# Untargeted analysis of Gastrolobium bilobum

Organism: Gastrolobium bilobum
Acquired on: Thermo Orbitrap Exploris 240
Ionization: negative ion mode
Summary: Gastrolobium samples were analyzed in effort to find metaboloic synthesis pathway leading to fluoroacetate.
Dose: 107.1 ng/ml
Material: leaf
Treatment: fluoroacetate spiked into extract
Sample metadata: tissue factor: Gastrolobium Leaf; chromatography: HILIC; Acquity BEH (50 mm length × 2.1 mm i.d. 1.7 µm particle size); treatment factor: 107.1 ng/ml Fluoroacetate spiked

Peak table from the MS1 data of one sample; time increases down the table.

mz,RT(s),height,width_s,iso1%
327.1298,112,1.9e5,2,-
181.0718,112,6.7e4,2,-
234.8323,112,1.2e5,19,-
396.0326,112,1.2e5,1,-
464.0203,112,7.4e4,1,-
155.8742,112,2.3e5,5,-
188.9331,113,7.1e4,4,-
244.9855,113,1.6e5,7,-
126.9050,113,1.1e5,13,-
242.0518,113,4.6e5,5,12
224.8035,113,1.6e5,5,-
385.1142,113,1.3e5,1,-
218.0333,113,5.4e4,4,-
435.8941,113,4.6e4,3,-
343.0459,113,2.2e5,3,-
79.0176,113,5.3e4,5,-
392.8952,113,5.1e4,8,-
132.8710,113,4.9e4,2,-
123.9021,113,1.1e5,6,-
324.9080,113,5.0e4,2,-
299.9191,113,1.5e5,9,-
157.0619,113,1.0e5,1,-
117.0193,113,6.0e4,2,-
157.0118,113,4.4e4,2,-
326.9034,113,5.0e5,5,10
129.9758,113,2.6e5,10,-
306.9192,113,1.1e5,4,-
112.9992,113,8.3e4,5,-
374.9065,113,6.2e4,5,-
184.9843,113,5.6e4,13,-
258.9159,114,3.6e5,9,-
235.9261,114,3.0e5,15,-
400.9094,114,1.8e5,5,-
294.0525,114,1.2e5,4,-
384.8622,114,9.6e4,4,-
100.9050,114,6.6e4,2,-
236.8304,114,6.5e4,2,-
182.9992,114,5.7e4,1,-
242.9435,114,5.4e4,2,-
332.9220,114,2.2e5,5,-
462.8783,114,2.1e5,5,-
344.9791,114,1.7e5,8,-
238.9317,114,1.2e5,5,-
194.9887,114,8.7e4,10,-
348.8959,114,5.3e4,4,-
294.9823,114,4.7e4,8,-
540.8211,114,4.4e4,4,-
203.0561,114,2.2e5,1,-
210.8841,114,8.1e4,1,-
57.9757,114,6.5e4,12,-
394.8907,114,5.6e5,5,-
212.9792,114,2.5e5,11,-
318.9798,114,2.2e5,9,-
191.0560,114,1.8e5,1,-
59.0138,114,1.7e5,1,-
299.0773,114,1.6e5,1,-
229.0483,114,1.6e5,1,-
237.0254,114,5.3e4,2,-
367.0647,114,5.2e4,1,-
145.0506,114,5.0e4,6,-
161.0455,114,3.7e5,2,-
68.9957,114,2.8e5,4,-
71.0138,114,2.1e5,2,-
160.0615,114,1.6e5,1,-
219.0146,114,1.5e5,3,-
100.9048,114,7.1e4,1,-
261.0616,114,6.5e4,1,-
190.8883,114,6.1e4,2,-
305.0125,114,5.4e4,1,-
231.0456,114,5.2e4,1,-
266.0882,114,4.4e5,1,10
119.0350,114,2.7e5,1,-
131.0714,114,2.4e5,1,-
239.0537,114,2.1e5,1,-
143.0350,114,2.1e5,2,-
98.9068,114,1.9e5,3,-
375.0288,114,1.4e5,1,-
168.9894,114,1.3e5,10,-
307.0412,114,1.2e5,1,-
131.0350,114,1.1e5,2,-
443.0162,114,1.1e5,1,-
245.0434,114,8.9e4,1,-
281.0620,114,7.5e4,1,-
90.0277,114,5.6e4,3,-
212.8817,114,5.3e4,3,-
159.8694,114,4.6e4,5,-
125.9000,114,4.6e4,9,-
93.0206,114,1.6e5,1,-
530.8656,114,1.1e5,4,-
220.0826,114,8.1e4,1,-
511.0024,114,7.0e4,1,-
468.8968,115,1.5e5,4,-
230.9698,115,9.0e4,2,-
142.8966,115,8.1e4,3,-
84.9907,115,6.8e4,4,-
222.0983,115,6.1e4,1,-
144.8945,115,5.4e4,3,-
249.9639,115,1.2e5,2,28
536.8842,115,9.0e4,1,-
604.8712,115,6.5e4,1,-
698.8659,115,5.5e4,1,-
598.8528,115,5.4e4,2,-
800.8467,115,4.6e4,1,-
690.8783,115,2.5e5,1,-
758.8657,115,1.8e5,1,-
792.8596,115,1.5e5,1,-
826.8536,115,1.1e5,1,-
227.0545,115,6.3e4,3,-
725.3742,115,6.2e4,1,54
766.8528,115,5.9e4,1,-
691.3806,115,5.9e4,2,-
793.3616,115,5.2e4,1,-
656.8848,115,3.8e5,2,15
724.8725,115,2.6e5,1,13
622.8909,115,1.6e5,1,-
174.9560,115,4.9e4,2,-
759.3681,115,4.7e4,1,-
860.8475,115,8.2e4,1,-
50.3251,116,4.6e4,2,-
293.1242,116,6.8e4,2,-
223.0612,116,5.7e4,2,-
720.9083,116,4.7e4,1,-
241.0331,116,8.4e4,2,-
368.9614,116,4.9e4,2,-
266.0882,116,3.8e5,1,8
161.0456,116,2.7e5,2,-
220.0826,116,5.6e4,1,-
262.9772,116,5.3e4,1,-
119.0349,116,4.2e5,2,-
293.0491,116,2.1e5,2,-
323.0597,116,1.5e5,2,-
173.0095,116,1.4e5,2,-
329.0878,116,1.2e5,2,-
145.0143,116,8.6e4,1,-
309.0206,116,7.8e4,1,-
231.0486,116,7.3e4,3,-
305.0181,116,6.2e4,2,-
129.0193,116,6.1e4,3,-
241.0817,116,5.9e4,2,-
371.1194,116,5.9e4,2,-
172.0615,116,5.2e4,2,-
207.0510,116,4.1e5,1,-
227.0774,116,2.0e5,1,-
131.0350,116,9.5e4,2,-
323.1348,116,8.3e4,2,-
411.1121,116,7.7e4,2,-
275.0386,116,6.9e4,1,-
175.0248,116,6.4e4,2,-
182.9990,116,5.5e4,1,-
318.9525,116,4.4e4,3,-
163.0612,117,4.6e5,2,7
181.0717,117,4.4e5,2,7
343.1246,117,3.9e5,2,16
193.0718,117,3.8e5,2,8
173.0455,117,2.6e5,2,-
97.0118,117,7.2e4,2,-
318.1193,117,5.8e4,2,-
192.8406,117,5.0e4,6,-
101.0244,117,2.4e5,2,-
255.0722,117,1.8e5,2,-
243.0510,117,1.3e5,1,-
297.1191,117,1.1e5,1,-
71.0138,117,8.8e4,2,-
128.0353,117,4.7e4,2,-
299.0984,117,1.0e5,2,-
143.0350,117,9.1e4,2,-
182.9974,117,6.7e4,6,-
307.0647,117,6.0e4,1,-
300.9742,117,5.9e4,2,-
504.9363,117,5.4e4,1,-
232.9866,117,4.7e4,2,-
68.9959,117,1.1e5,2,-
285.0828,117,5.2e4,1,-
245.0434,117,5.1e4,2,-
100.9336,118,3.7e5,1,-
75.0087,118,2.3e5,13,-
145.9235,118,6.8e4,1,-
332.9220,118,6.3e4,6,-
215.0328,118,5.4e4,1,-
530.8657,118,5.4e4,6,-
116.9285,118,1.3e5,2,-
175.0360,118,6.5e4,1,-
173.9262,118,3.3e5,2,-
173.0064,118,2.1e5,4,-
129.9364,118,1.8e5,2,-
397.0964,118,1.4e5,1,-
182.9779,118,9.8e4,15,-
435.8939,118,9.0e4,7,-
319.0803,118,7.5e4,1,-
171.9470,118,6.8e4,1,-
308.0987,118,6.7e4,1,-
99.0088,118,6.6e4,6,-
101.9338,118,6.5e4,1,-
329.1091,118,5.0e5,1,15
283.1035,118,8.2e4,1,-
346.0989,118,8.2e4,1,-
194.9058,118,5.5e4,1,-
142.8967,118,6.0e4,6,-
308.9818,118,5.9e4,4,-
394.8908,119,3.3e5,6,12
